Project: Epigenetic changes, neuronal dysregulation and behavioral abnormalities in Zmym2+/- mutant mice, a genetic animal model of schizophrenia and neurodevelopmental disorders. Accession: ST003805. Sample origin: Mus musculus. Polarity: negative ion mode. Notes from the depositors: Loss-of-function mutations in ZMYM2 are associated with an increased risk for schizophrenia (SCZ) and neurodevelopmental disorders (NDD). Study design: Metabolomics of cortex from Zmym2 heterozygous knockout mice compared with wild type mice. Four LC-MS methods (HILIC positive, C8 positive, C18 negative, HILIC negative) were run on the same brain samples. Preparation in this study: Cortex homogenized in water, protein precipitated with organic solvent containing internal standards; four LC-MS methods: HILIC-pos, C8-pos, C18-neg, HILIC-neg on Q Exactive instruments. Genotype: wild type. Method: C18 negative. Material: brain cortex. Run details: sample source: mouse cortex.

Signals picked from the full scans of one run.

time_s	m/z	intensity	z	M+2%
388	122.976	9.0e5	-	-
389	103.920	5.3e5	-	-
389	146.962	3.6e5	-	-
391	98.956	6.8e5	-	-
391	109.004	7.6e5	-	-
392	98.956	7.1e5	-	-
393	140.986	7.1e5	-	-
393	103.920	5.1e5	-	-
393	112.986	1.2e6	-	-
393	109.004	8.3e5	-	-
393	146.962	3.4e5	-	-
394	140.986	6.8e5	-	-
395	88.988	6.5e5	-	-
395	103.920	5.1e5	-	-
395	146.962	3.4e5	-	-
397	98.956	7.0e5	-	-
397	146.962	3.5e5	-	-
398	112.985	1.2e6	-	-
398	98.956	7.2e5	-	-
398	138.970	4.2e5	-	-
398	87.925	6.2e5	-	-
398	243.899	3.9e5	-	-
399	174.956	2.1e6	-	-
399	89.024	1.5e6	-	-
399	112.985	1.2e6	-	-
399	109.004	9.4e5	-	-
399	122.976	9.1e5	1	-
399	191.946	7.9e5	-	-
399	88.988	7.3e5	-	-
399	188.986	6.9e5	-	-
399	117.929	5.8e5	-	-
399	103.920	5.3e5	-	-
399	98.956	7.1e5	-	-
401	88.988	6.7e5	-	-
401	146.962	3.4e5	-	-
401	112.986	1.1e6	-	-
401	122.976	8.8e5	-	-
401	98.956	6.8e5	-	-
402	103.920	4.7e5	-	-
402	122.976	9.2e5	-	-
402	88.988	6.6e5	-	-
402	140.986	6.0e5	-	-
402	87.925	5.3e5	-	-
404	122.976	8.5e5	-	-
404	138.970	3.7e5	-	-
405	122.976	8.4e5	-	-
405	87.925	5.3e5	-	-
406	109.004	8.6e5	-	-
407	103.920	4.4e5	-	-
408	88.988	6.5e5	-	-
408	87.925	5.7e5	-	-
408	146.962	3.4e5	-	-
408	112.986	1.1e6	-	-
408	98.956	7.1e5	-	-
408	122.976	8.7e5	-	-
409	117.929	5.6e5	-	-
409	103.920	5.1e5	-	-
409	146.962	3.5e5	-	-
411	112.986	1.1e6	1	-
411	103.920	4.6e5	-	-
411	138.970	3.7e5	-	-
412	138.970	3.6e5	-	-
413	117.929	5.6e5	-	-
414	88.988	6.9e5	-	-
414	87.925	6.0e5	-	-
414	109.004	1.0e6	-	-
414	103.920	4.7e5	-	-
416	255.072	6.5e5	-	-
416	112.985	1.0e6	-	-
416	122.976	1.0e6	-	-
416	146.962	3.5e5	-	-
417	180.981	1.8e6	-	-
417	112.986	1.1e6	-	-
417	140.986	6.9e5	-	-
418	89.024	1.3e6	-	-
418	122.976	1.0e6	-	-
420	103.920	4.3e5	-	-
420	140.986	7.2e5	-	-
420	138.970	4.0e5	-	-
420	109.004	1.0e6	-	-
420	198.991	3.4e5	-	-
421	122.976	1.0e6	-	-
421	146.962	3.4e5	-	-
422	88.988	6.5e5	-	-
422	117.929	6.1e5	-	-
422	87.925	5.8e5	-	-
422	109.004	1.0e6	-	-
422	103.920	4.8e5	-	-
423	174.956	2.0e6	-	-
423	112.986	1.2e6	-	-
423	109.004	1.1e6	-	-
423	122.976	9.8e5	1	-
423	140.986	6.9e5	-	-
423	98.956	6.8e5	-	-
423	88.988	6.8e5	-	-
423	146.962	3.5e5	-	-
424	109.004	1.0e6	-	-
426	98.956	6.5e5	-	-
426	88.988	6.2e5	-	-
427	122.976	8.6e5	-	-
428	98.956	6.7e5	-	-
428	112.986	1.2e6	1	-
428	138.970	4.0e5	-	-
430	109.004	1.0e6	-	-
430	140.986	6.5e5	-	-
430	87.925	6.1e5	-	-
430	215.129	4.2e5	-	-
430	146.962	3.5e5	-	-
430	88.988	7.0e5	-	-
431	89.024	1.4e6	-	-
431	112.986	1.2e6	-	-
431	109.004	1.1e6	-	-
431	122.976	9.6e5	1	-
431	87.008	3.7e5	-	-
432	122.976	9.1e5	-	-
433	98.956	7.1e5	-	-
433	112.986	1.1e6	-	-
433	117.929	6.6e5	-	-
433	103.920	4.3e5	-	-
434	122.976	8.8e5	-	-
435	112.986	1.1e6	-	-
436	405.010	7.6e5	1	-
438	88.988	6.0e5	-	-
439	122.976	9.3e5	-	-
439	98.956	6.3e5	-	-
439	112.985	1.1e6	-	-
440	98.956	6.3e5	-	-
441	122.976	9.3e5	-	-
441	88.988	6.4e5	-	-
441	117.929	6.1e5	-	-
442	103.920	4.6e5	-	-
442	122.976	9.6e5	1	-
443	112.986	1.2e6	1	-
443	98.956	6.5e5	-	-
443	87.925	6.3e5	-	-
445	112.986	1.2e6	-	-
445	140.986	6.3e5	-	-
446	265.071	4.9e5	-	-
446	88.988	5.8e5	-	-
447	98.956	6.9e5	-	-
447	87.925	5.9e5	-	-
447	103.920	4.7e5	-	-
447	117.929	5.6e5	-	-
447	88.988	5.7e5	-	-
448	117.929	6.4e5	-	-
448	112.986	1.1e6	-	-
449	242.176	2.2e6	1	-
453	140.986	6.1e5	-	-
453	88.988	5.7e5	-	-
453	103.920	4.1e5	-	-
454	98.956	5.8e5	-	-
454	109.004	1.3e6	-	-
454	112.986	1.2e6	-	-
454	140.986	6.3e5	-	-
455	88.988	5.5e5	-	-
456	122.976	9.3e5	1	-
456	98.956	6.5e5	-	-
456	140.986	5.9e5	-	-
459	122.976	8.9e5	-	-
459	117.929	6.9e5	-	-
460	98.956	5.9e5	-	-
460	112.986	1.1e6	-	-
461	138.970	3.7e5	-	-
462	88.988	5.9e5	-	-
462	140.986	6.1e5	-	-
463	112.985	1.3e6	-	-
463	98.956	6.4e5	-	-
464	140.986	5.8e5	-	-
464	138.970	4.3e5	-	-
465	117.929	7.3e5	-	-
465	353.233	1.6e6	1	3
465	98.956	6.6e5	-	-
465	88.988	5.9e5	-	-
465	109.004	1.3e6	-	-
466	391.212	9.1e5	1	-
467	122.976	9.4e5	-	-
467	87.925	5.4e5	-	-
467	146.962	3.4e5	-	-
469	122.976	9.0e5	-	-
469	88.988	5.8e5	-	-
469	140.986	5.4e5	-	-
470	98.956	6.2e5	-	-
470	112.986	1.2e6	-	-
471	109.004	1.3e6	-	-
471	122.976	8.9e5	-	-
471	98.956	5.6e5	-	-
473	140.986	5.9e5	-	-
474	231.894	7.5e5	-	-
474	122.976	9.4e5	-	-
475	172.991	2.2e6	1	-
475	109.004	1.4e6	-	-
475	140.986	6.3e5	-	-
475	88.988	6.0e5	-	-
475	129.976	5.9e5	-	-
475	122.976	9.9e5	-	-
476	351.217	3.4e5	1	-
476	117.929	8.5e5	-	-
477	112.986	1.3e6	-	-
477	122.976	9.6e5	-	-
477	118.918	7.0e5	-	-
477	98.956	6.7e5	-	-
477	150.963	3.7e5	-	-
477	87.925	5.7e5	-	-
477	138.970	4.3e5	-	-
478	88.988	5.0e5	-	-
479	118.918	6.2e5	-	-
480	229.144	6.4e5	-	-
480	88.988	4.9e5	-	-
481	122.976	8.6e5	-	-
481	112.986	1.2e6	-	-
481	117.929	9.2e5	-	-
483	122.976	9.8e5	-	-
483	118.918	7.6e5	-	-
484	112.986	1.1e6	-	-
484	88.988	5.5e5	-	-
484	114.934	4.0e5	-	-
484	117.929	8.5e5	-	-
487	117.929	9.3e5	-	-
487	98.956	6.3e5	-	-
488	140.986	5.9e5	-	-
488	122.976	9.4e5	-	-
488	103.920	4.1e5	-	-
489	117.929	9.7e5	-	-
489	112.986	1.3e6	-	-
489	118.918	7.7e5	-	-
490	351.217	2.7e6	1	2
490	333.207	1.3e6	1	3
490	315.196	1.0e6	1	-
490	122.976	9.3e5	-	-
490	140.986	5.7e5	-	-
490	419.204	3.8e5	1	-
490	233.118	6.8e5	1	-
490	117.019	4.2e5	-	-
491	88.988	5.3e5	-	-
491	114.934	4.7e5	-	-
493	112.986	1.1e6	1	-
493	117.929	1.1e6	-	-
493	122.976	9.5e5	-	-
493	150.963	3.8e5	-	-
494	117.929	9.6e5	-	-
494	98.956	5.9e5	-	-
498	112.986	1.2e6	-	-
498	117.929	1.2e6	-	-
498	122.976	9.7e5	-	-
498	215.165	7.9e5	1	-
498	347.222	7.5e5	1	-
498	98.956	6.1e5	-	-
498	88.988	5.5e5	-	-
498	87.925	5.2e5	-	-
498	114.934	5.1e5	-	-
498	433.220	4.0e5	1	-
498	96.969	3.6e5	-	-
498	150.963	3.5e5	-	-
499	122.976	8.7e5	-	-
500	305.081	6.7e5	1	-
501	122.976	9.2e5	-	-
502	118.918	8.9e5	-	-
502	117.929	1.2e6	-	-
502	140.986	5.2e5	-	-
503	122.976	8.9e5	-	-
503	117.929	1.3e6	-	-
503	98.956	5.9e5	-	-
504	112.986	1.2e6	-	-
504	140.986	5.6e5	-	-
504	89.024	1.2e6	-	-
504	88.988	5.0e5	-	-
505	122.976	9.2e5	-	-
505	140.986	5.7e5	-	-
506	349.238	7.7e5	1	-
506	435.236	5.7e5	1	-
506	235.133	5.1e5	1	-
506	331.227	4.7e5	1	-
506	88.988	5.1e5	-	-
506	365.233	3.4e5	1	-
507	385.092	2.6e6	1	4
507	150.963	3.6e5	-	-
507	122.976	9.6e5	-	-
508	112.986	1.2e6	-	-
509	118.918	9.4e5	-	-
509	140.986	5.4e5	-	-
509	88.988	5.1e5	-	-
509	134.894	4.2e5	-	-
511	98.956	5.8e5	-	-
512	140.986	5.3e5	-	-
512	112.986	1.2e6	-	-
512	87.925	5.2e5	-	-
516	140.986	5.4e5	-	-
516	89.024	1.1e6	-	-
516	122.976	9.4e5	-	-
516	98.956	5.7e5	-	-
516	150.963	3.8e5	-	-
517	315.181	1.4e6	1	2
517	112.986	1.1e6	-	-
517	387.286	7.6e5	1	-
518	122.976	9.2e5	-	-
520	118.918	1.1e6	-	-
521	281.142	1.1e6	1	-
521	122.976	9.0e5	-	-
521	98.956	6.4e5	-	-
521	140.986	5.3e5	-	-
521	150.963	3.8e5	-	-
521	112.986	1.2e6	-	-
521	118.918	1.2e6	-	-
521	138.970	3.8e5	-	-
521	118.927	3.8e5	-	-
522	98.956	5.3e5	-	-
522	140.986	5.3e5	-	-
523	243.160	2.1e6	1	-
523	112.986	1.3e6	-	-
523	122.976	9.7e5	-	-
524	118.927	4.0e5	-	-
524	122.976	8.9e5	-	-
528	118.918	1.1e6	-	-
528	481.041	8.0e5	1	9
529	122.976	9.1e5	-	-
529	112.986	1.1e6	-	-
529	98.956	5.6e5	-	-
530	118.918	1.2e6	-	-
530	122.976	9.0e5	-	-
530	140.986	5.0e5	-	-
530	88.988	4.6e5	-	-
532	112.986	1.1e6	-	-
533	270.207	5.5e5	1	-
533	150.963	3.7e5	-	-
533	98.956	5.6e5	-	-
534	118.918	1.2e6	-	-
534	112.986	1.2e6	1	-
534	122.976	9.8e5	1	-
534	281.142	9.8e5	1	5
534	140.986	5.3e5	-	-
537	96.969	3.5e5	-	-
538	118.918	1.3e6	-	-
538	140.986	5.2e5	-	-
540	122.976	9.4e5	-	-
540	88.988	4.7e5	-	-
541	118.918	1.4e6	-	-
541	112.986	1.2e6	-	-
541	122.976	9.9e5	-	-
541	118.927	5.6e5	-	-
541	121.999	3.7e5	-	-
543	122.976	9.3e5	-	-
543	229.180	5.3e5	1	-
544	118.918	1.3e6	-	-
544	112.986	1.1e6	-	-
544	140.986	4.9e5	-	-
546	140.986	5.0e5	-	-
546	325.201	1.4e6	1	3
546	112.986	1.1e6	-	-
546	138.970	4.1e5	-	-
547	281.142	6.9e5	1	-
547	118.927	5.8e5	-	-
547	118.918	1.4e6	-	-
549	118.927	5.9e5	-	-
550	122.976	9.6e5	1	-
550	98.956	5.4e5	-	-
550	112.985	1.1e6	1	-
550	122.976	9.4e5	1	7
551	140.986	4.7e5	-	-
552	118.927	6.2e5	1	-
552	122.976	9.0e5	-	-
553	118.918	1.5e6	-	-
553	112.985	1.1e6	-	-
554	118.927	6.2e5	-	-
554	118.918	1.4e6	-	-
555	89.024	1.1e6	1	-
555	112.985	1.1e6	-	-
556	525.136	3.7e5	-	-
558	118.927	6.5e5	-	-
558	140.986	4.5e5	-	-
559	112.985	1.1e6	-	-
560	293.175	1.2e6	1	-
560	122.976	9.4e5	-	-
562	281.142	7.6e5	-	-
562	140.986	4.5e5	-	-
562	112.986	1.1e6	-	-
562	98.956	4.9e5	-	-
562	122.976	9.2e5	-	-
563	89.024	1.0e6	-	-
563	140.986	4.9e5	-	-
564	112.986	1.1e6	1	-
564	118.927	6.7e5	-	-
565	89.024	9.8e5	-	-
565	98.956	5.3e5	-	-
565	121.999	3.6e5	-	-
566	257.175	2.0e6	1	-
566	121.999	4.0e5	-	-
569	140.986	4.8e5	-	-
570	118.918	1.7e6	-	-
570	118.927	7.5e5	1	-
570	122.976	9.1e5	-	-
575	118.918	1.6e6	-	-
576	89.024	1.0e6	-	-
576	118.927	7.4e5	-	-
576	309.170	1.3e6	1	-
576	112.985	1.1e6	1	-
576	122.976	8.6e5	-	-
577	118.927	7.1e5	-	-
579	122.976	9.6e5	1	-
579	118.927	7.4e5	-	-
581	152.986	3.6e5	-	-
